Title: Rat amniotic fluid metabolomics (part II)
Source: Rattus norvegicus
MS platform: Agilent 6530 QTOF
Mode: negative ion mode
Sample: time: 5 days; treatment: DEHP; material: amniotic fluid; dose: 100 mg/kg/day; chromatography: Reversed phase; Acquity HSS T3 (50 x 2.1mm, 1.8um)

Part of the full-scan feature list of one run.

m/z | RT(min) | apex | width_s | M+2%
321.205 | 22.57 | 5.6e3 | 4 | -
552.367 | 22.60 | 8.2e3 | 3 | -
642.378 | 22.60 | 5.4e3 | 3 | -
367.244 | 22.64 | 2.3e4 | 17 | -
568.362 | 22.65 | 1.4e5 | 3 | 6
480.309 | 22.65 | 5.7e4 | 3 | 6
241.217 | 22.65 | 2.3e4 | 6 | -
558.333 | 22.65 | 2.1e4 | 3 | 37
636.350 | 22.65 | 1.2e4 | 3 | -
500.187 | 22.66 | 6.6e3 | 3 | -
395.221 | 22.67 | 5.3e4 | 3 | 4
677.456 | 22.67 | 2.4e4 | 3 | 13
850.597 | 22.67 | 2.2e4 | 2 | 16
659.508 | 22.67 | 1.8e4 | 3 | 36
457.182 | 22.67 | 1.1e4 | 3 | -
673.523 | 22.67 | 9.0e3 | 3 | 20
456.161 | 22.67 | 7.0e3 | 3 | -
463.207 | 22.67 | 6.9e3 | 3 | -
465.136 | 22.67 | 6.1e3 | 3 | -
757.404 | 22.67 | 6.0e3 | 3 | -
782.422 | 22.67 | 6.0e3 | 2 | 36
738.397 | 22.67 | 5.9e3 | 3 | -
327.234 | 22.68 | 1.0e6 | 3 | 3
363.210 | 22.68 | 6.3e4 | 3 | 32
427.159 | 22.68 | 2.3e4 | 3 | 15
385.192 | 22.68 | 1.8e4 | 3 | 32
283.246 | 22.68 | 8.5e3 | 3 | -
446.134 | 22.68 | 6.5e3 | 3 | -
739.416 | 22.68 | 5.8e3 | 3 | -
653.455 | 22.69 | 1.8e4 | 3 | 28
715.418 | 22.69 | 5.6e3 | 2 | -
303.234 | 22.69 | 5.9e5 | 3 | 2
371.222 | 22.69 | 3.0e4 | 3 | 4
339.209 | 22.69 | 2.3e4 | 3 | 36
403.159 | 22.69 | 1.6e4 | 3 | 15
635.508 | 22.69 | 1.3e4 | 3 | 24
361.192 | 22.69 | 1.0e4 | 3 | -
629.455 | 22.69 | 9.4e3 | 3 | -
433.187 | 22.69 | 7.3e3 | 4 | -
649.523 | 22.70 | 8.6e3 | 4 | 15
279.233 | 22.71 | 1.5e5 | 3 | 2
347.220 | 22.71 | 1.2e4 | 3 | -
625.524 | 22.71 | 9.7e3 | 3 | 15
379.157 | 22.71 | 7.6e3 | 4 | -
611.508 | 22.71 | 7.0e3 | 3 | 33
368.253 | 22.73 | 8.5e3 | 3 | -
267.233 | 22.75 | 5.2e3 | 4 | -
377.273 | 22.76 | 8.3e4 | 8 | 17
369.241 | 22.77 | 1.3e4 | 23 | -
368.247 | 22.77 | 6.8e3 | 5 | -
329.248 | 22.79 | 4.2e4 | 3 | -
464.314 | 22.79 | 9.3e3 | 3 | -
587.508 | 22.82 | 1.3e4 | 3 | 28
323.220 | 22.83 | 4.5e4 | 5 | -
385.190 | 22.83 | 1.6e4 | 5 | -
391.208 | 22.83 | 1.1e4 | 3 | -
663.413 | 22.83 | 8.2e3 | 4 | 16
400.157 | 22.83 | 8.1e3 | 3 | 12
384.161 | 22.83 | 7.3e3 | 6 | -
255.234 | 22.84 | 3.7e5 | 5 | 2
355.158 | 22.84 | 5.1e4 | 3 | 10
311.169 | 22.84 | 4.8e4 | 64 | -
374.133 | 22.84 | 4.2e4 | 3 | -
595.419 | 22.84 | 2.5e4 | 3 | 8
301.238 | 22.84 | 2.4e4 | 5 | -
594.397 | 22.84 | 2.4e4 | 3 | -
533.455 | 22.84 | 2.2e4 | 3 | 6
376.131 | 22.84 | 1.6e4 | 2 | -
313.190 | 22.84 | 1.4e4 | 4 | 31
638.422 | 22.84 | 8.1e3 | 5 | -
873.646 | 22.84 | 7.2e3 | 3 | 21
805.660 | 22.84 | 7.0e3 | 3 | -
823.633 | 22.84 | 6.2e3 | 3 | 50
291.209 | 22.84 | 6.2e3 | 3 | -
383.106 | 22.84 | 5.7e3 | 5 | -
610.391 | 22.84 | 5.2e3 | 3 | -
329.249 | 22.84 | 7.0e4 | 3 | 4
365.228 | 22.84 | 8.9e3 | 4 | -
397.236 | 22.84 | 6.1e3 | 4 | -
613.399 | 22.85 | 7.4e3 | 5 | -
603.371 | 22.85 | 5.3e3 | 5 | 71
453.178 | 22.86 | 7.1e3 | 6 | -
428.188 | 22.86 | 7.0e3 | 6 | -
601.521 | 22.87 | 3.0e4 | 6 | 14
403.164 | 22.87 | 1.1e4 | 4 | 41
393.136 | 22.87 | 1.0e4 | 4 | 69
391.289 | 22.88 | 1.1e5 | 12 | -
305.249 | 22.88 | 4.3e4 | 3 | 4
381.260 | 22.89 | 5.2e4 | 20 | -
383.257 | 22.89 | 1.9e4 | 21 | -
355.264 | 22.90 | 1.6e4 | 3 | 6
281.249 | 22.91 | 3.9e5 | 3 | 3
349.236 | 22.91 | 2.9e4 | 3 | 5
627.538 | 22.91 | 2.9e4 | 4 | 15
381.174 | 22.91 | 1.5e4 | 3 | -
327.253 | 22.91 | 1.3e4 | 3 | -
411.203 | 22.91 | 1.1e4 | 3 | -
429.180 | 22.91 | 9.6e3 | 4 | -
419.151 | 22.91 | 9.3e3 | 4 | 71
339.207 | 22.91 | 8.4e3 | 3 | 36
317.225 | 22.91 | 7.5e3 | 3 | 36
479.193 | 22.91 | 7.0e3 | 5 | -
454.202 | 22.91 | 6.9e3 | 3 | 15
382.177 | 22.91 | 6.5e3 | 3 | -
417.223 | 22.91 | 6.4e3 | 3 | -
400.148 | 22.91 | 6.3e3 | 2 | -
585.486 | 22.91 | 6.2e3 | 3 | -
665.431 | 22.91 | 6.2e3 | 3 | 46
690.451 | 22.91 | 5.5e3 | 3 | 25
410.175 | 22.91 | 5.5e3 | 3 | -
382.262 | 22.92 | 1.3e4 | 20 | -
393.289 | 22.93 | 9.1e3 | 12 | -
331.264 | 22.94 | 1.7e5 | 3 | 3
399.250 | 22.94 | 1.1e4 | 3 | -
367.241 | 22.94 | 8.4e3 | 3 | -
677.553 | 22.94 | 5.2e3 | 3 | -
269.248 | 23.00 | 3.2e4 | 6 | -
307.264 | 23.02 | 1.7e4 | 3 | -
357.280 | 23.08 | 4.1e4 | 3 | 4
333.279 | 23.15 | 1.1e4 | 3 | -
412.191 | 23.17 | 8.8e3 | 5 | -
419.239 | 23.17 | 8.7e3 | 5 | -
411.138 | 23.17 | 7.5e3 | 5 | -
283.265 | 23.18 | 3.8e5 | 5 | 2
383.189 | 23.18 | 4.4e4 | 3 | 11
351.251 | 23.18 | 3.2e4 | 5 | 3
402.163 | 23.18 | 2.5e4 | 3 | -
651.481 | 23.18 | 1.6e4 | 3 | 10
650.459 | 23.18 | 1.4e4 | 3 | -
589.518 | 23.18 | 1.2e4 | 4 | 10
404.163 | 23.18 | 1.0e4 | 3 | -
319.240 | 23.18 | 9.9e3 | 4 | 35
134.892 | 23.18 | 8.6e3 | 79 | -
657.504 | 23.18 | 6.6e3 | 3 | -
719.475 | 23.18 | 6.2e3 | 4 | 11
428.187 | 23.18 | 6.1e3 | 3 | -
413.219 | 23.19 | 1.6e4 | 5 | -
341.223 | 23.19 | 1.0e4 | 5 | 33
329.270 | 23.20 | 1.7e4 | 5 | -
694.485 | 23.20 | 9.7e3 | 4 | -
481.210 | 23.20 | 7.9e3 | 5 | -
669.461 | 23.20 | 7.9e3 | 4 | -
413.135 | 23.20 | 6.7e3 | 5 | -
659.433 | 23.20 | 6.5e3 | 4 | 80
421.167 | 23.20 | 1.2e4 | 4 | -
431.195 | 23.20 | 1.1e4 | 5 | 41
456.218 | 23.20 | 1.1e4 | 5 | 11
423.165 | 23.20 | 9.3e3 | 5 | 27
372.304 | 23.24 | 7.2e3 | 3 | 29
359.296 | 23.25 | 2.7e4 | 3 | 4
309.280 | 23.25 | 1.0e4 | 3 | -
311.293 | 23.26 | 5.3e3 | 4 | -
311.295 | 23.60 | 1.2e4 | 3 | -
719.535 | 23.61 | 5.6e3 | 4 | 14
745.550 | 23.71 | 1.7e4 | 4 | 11
446.378 | 23.82 | 9.1e3 | 4 | 9
734.534 | 23.88 | 1.3e4 | 3 | 54
744.562 | 23.88 | 1.1e4 | 3 | 13
830.509 | 23.88 | 6.3e3 | 3 | 22
824.544 | 23.97 | 5.7e3 | 5 | -
747.567 | 24.03 | 1.2e5 | 4 | 11
815.553 | 24.03 | 1.9e4 | 5 | 14
491.360 | 24.03 | 5.6e3 | 8 | 16
883.539 | 24.03 | 5.5e3 | 5 | -
945.511 | 24.03 | 5.3e3 | 5 | 18
737.538 | 24.04 | 1.9e4 | 5 | 41
877.524 | 24.04 | 7.9e3 | 5 | 15
146.924 | 24.04 | 6.0e3 | 39 | -
874.556 | 24.06 | 5.4e3 | 4 | 18
750.530 | 24.11 | 2.8e4 | 4 | 13
850.561 | 24.11 | 6.0e3 | 5 | 20
776.545 | 24.23 | 3.8e4 | 6 | 13
844.532 | 24.23 | 7.0e3 | 6 | -
766.516 | 24.23 | 5.9e3 | 6 | 45
749.582 | 24.25 | 1.9e4 | 4 | -
762.510 | 24.26 | 1.3e4 | 4 | 15
850.560 | 24.28 | 1.5e4 | 4 | 16
255.233 | 24.33 | 1.0e4 | 49 | -
738.508 | 24.34 | 1.3e4 | 4 | 16
826.561 | 24.35 | 7.7e4 | 4 | 14
894.547 | 24.35 | 1.4e4 | 5 | 16
816.531 | 24.35 | 9.6e3 | 5 | 54
982.989 | 24.35 | 3.0e4 | 2 | 4
119.036 | 24.35 | 1.8e4 | 2 | -
572.482 | 24.38 | 7.4e4 | 4 | 37
582.511 | 24.38 | 5.2e4 | 4 | 8
772.595 | 24.38 | 7.2e3 | 4 | 15
802.562 | 24.40 | 4.8e4 | 5 | 14
217.952 | 24.40 | 1.6e4 | 23 | -
792.533 | 24.40 | 7.0e3 | 5 | 46
870.547 | 24.41 | 8.8e3 | 6 | 16
205.840 | 24.45 | 5.3e3 | 11 | -
764.526 | 24.46 | 1.3e4 | 4 | 17
852.577 | 24.48 | 1.6e4 | 5 | 18
746.513 | 24.53 | 1.6e4 | 4 | 16
828.577 | 24.53 | 8.0e3 | 6 | 16
509.377 | 24.54 | 8.2e3 | 4 | 31
473.401 | 24.54 | 5.9e3 | 5 | -
843.585 | 24.59 | 6.1e3 | 5 | 15
775.598 | 24.60 | 2.2e4 | 5 | 14
765.572 | 24.60 | 8.5e3 | 4 | 44
98.940 | 24.60 | 5.7e3 | 6 | -
130.944 | 24.61 | 1.4e5 | 5 | 5
100.934 | 24.61 | 1.1e5 | 6 | -
325.185 | 24.61 | 5.6e4 | 6 | 6
421.227 | 24.61 | 5.0e4 | 4 | 8
485.274 | 24.61 | 2.7e4 | 3 | -
574.498 | 24.61 | 2.4e4 | 3 | 40
514.276 | 24.61 | 2.3e4 | 4 | 13
722.514 | 24.61 | 2.1e4 | 4 | 13
486.279 | 24.61 | 1.9e4 | 3 | 8
896.567 | 24.61 | 1.1e4 | 4 | 75
504.248 | 24.61 | 1.1e4 | 4 | 43
584.526 | 24.61 | 8.7e3 | 3 | 9
530.271 | 24.61 | 7.7e3 | 4 | 28
162.839 | 24.61 | 6.7e3 | 8 | -
764.576 | 24.61 | 6.1e3 | 2 | -
906.595 | 24.61 | 6.0e3 | 3 | 49
242.943 | 24.61 | 5.2e3 | 194 | -
128.949 | 24.62 | 6.8e3 | 5 | -
552.268 | 24.62 | 6.0e3 | 5 | 55
163.898 | 24.62 | 5.4e3 | 41 | -
556.219 | 24.63 | 1.9e4 | 5 | 68
160.842 | 24.63 | 6.6e3 | 24 | -
134.894 | 24.64 | 1.6e4 | 6 | -
546.191 | 24.64 | 1.4e4 | 6 | 97
772.530 | 24.67 | 6.5e3 | 5 | -
846.549 | 24.68 | 1.3e4 | 5 | 15
778.561 | 24.69 | 5.5e4 | 5 | 12
768.533 | 24.69 | 6.7e3 | 6 | 45
748.528 | 24.75 | 1.2e4 | 5 | 14
367.358 | 24.82 | 8.5e3 | 4 | -
804.577 | 24.83 | 8.8e4 | 6 | 13
872.563 | 24.83 | 1.7e4 | 6 | 15
794.547 | 24.83 | 1.1e4 | 6 | 48
173.926 | 24.83 | 6.8e3 | 35 | -
934.533 | 24.83 | 5.9e3 | 6 | 22
940.550 | 24.83 | 5.3e3 | 6 | 19
217.952 | 24.84 | 1.6e4 | 29 | -
129.936 | 24.84 | 6.2e3 | 60 | -
283.264 | 24.85 | 6.6e3 | 34 | -
878.593 | 24.91 | 7.1e3 | 5 | 20
766.540 | 24.99 | 2.9e4 | 4 | 13
854.593 | 25.00 | 5.6e4 | 5 | 14
922.579 | 25.01 | 1.3e4 | 5 | 20
844.563 | 25.01 | 7.4e3 | 6 | 47
255.233 | 25.05 | 1.1e4 | 43 | -
600.513 | 25.07 | 1.8e4 | 4 | 40
610.542 | 25.07 | 8.7e3 | 5 | 15
830.593 | 25.08 | 3.1e4 | 6 | 15
898.579 | 25.08 | 6.9e3 | 6 | 22
700.528 | 25.16 | 7.2e3 | 5 | 13
750.545 | 25.17 | 6.0e3 | 5 | 15
774.544 | 25.25 | 1.2e4 | 5 | 16
790.598 | 25.33 | 6.9e3 | 6 | 20
803.628 | 25.35 | 6.2e3 | 6 | 16
750.545 | 25.36 | 1.1e4 | 5 | 17
806.592 | 25.46 | 1.1e4 | 6 | 15
832.608 | 25.66 | 1.6e4 | 7 | -
855.660 | 25.72 | 1.4e4 | 7 | 18
102.937 | 26.11 | 5.3e3 | 130 | -
200.858 | 26.26 | 6.0e3 | 40 | -
831.660 | 26.36 | 1.2e4 | 7 | 17
982.991 | 26.37 | 1.5e4 | 2 | -
119.036 | 26.37 | 6.2e3 | 5 | -
925.663 | 26.50 | 5.8e3 | 8 | 19
857.676 | 26.51 | 2.5e4 | 8 | -
776.549 | 26.53 | 6.6e3 | 5 | 24
339.200 | 26.66 | 7.2e3 | 82 | -
230.870 | 26.96 | 6.2e3 | 78 | 11
778.566 | 27.56 | 7.8e3 | 7 | 24
859.691 | 27.83 | 9.6e3 | 10 | -
780.582 | 29.27 | 8.5e3 | 9 | 26
684.606 | 29.27 | 5.2e3 | 9 | 38
